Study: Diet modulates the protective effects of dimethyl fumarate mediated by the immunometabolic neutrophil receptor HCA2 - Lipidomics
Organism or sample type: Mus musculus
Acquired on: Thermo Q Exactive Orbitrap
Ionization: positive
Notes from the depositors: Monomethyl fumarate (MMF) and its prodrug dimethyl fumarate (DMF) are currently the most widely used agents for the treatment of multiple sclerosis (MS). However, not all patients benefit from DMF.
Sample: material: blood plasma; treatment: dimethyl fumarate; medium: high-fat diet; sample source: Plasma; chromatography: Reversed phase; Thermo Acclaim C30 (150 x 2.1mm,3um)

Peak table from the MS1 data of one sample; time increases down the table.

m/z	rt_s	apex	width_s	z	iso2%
789.776	352	2.7e5	30	-	-
859.816	352	2.6e5	18	-	-
881.577	352	2.5e5	48	2	-
855.062	352	2.5e5	55	-	-
1090.381	352	2.3e5	17	-	-
826.543	352	2.2e5	10	-	-
859.563	352	2.2e5	20	-	-
826.795	352	1.9e5	11	-	-
1213.786	352	1.8e5	44	3	-
1139.065	352	1.8e5	35	-	-
1228.797	352	1.7e5	34	-	-
794.533	352	1.7e5	28	-	-
457.961	352	1.7e5	37	-	-
886.564	352	1.7e5	20	-	-
1242.801	352	1.7e5	49	-	-
842.536	352	1.6e5	12	-	-
978.646	352	1.6e5	55	-	-
870.066	352	1.6e5	50	-	-
1095.376	352	1.5e5	38	3	-
552.483	354	7.5e5	9	-	-
665.497	354	5.0e5	21	1	-
811.287	354	4.9e5	44	2	-
855.565	354	4.3e5	48	-	-
855.313	354	4.1e5	46	2	-
844.055	354	3.6e5	48	2	-
866.570	354	3.2e5	48	2	-
877.577	354	3.2e5	49	2	-
1110.722	354	1.9e5	38	-	-
1076.374	354	1.7e5	29	1	-
770.533	354	1.7e5	14	-	-
1075.370	354	1.6e5	54	3	-
1022.671	354	1.6e5	41	3	-
1037.682	354	1.6e5	27	-	-
602.415	356	2.7e6	14	1	6
990.667	356	9.0e5	8	-	-
1046.355	356	4.6e5	31	3	-
844.307	356	3.8e5	49	2	-
995.621	356	3.1e5	7	1	-
811.035	356	3.0e5	54	2	-
789.023	356	2.7e5	58	-	-
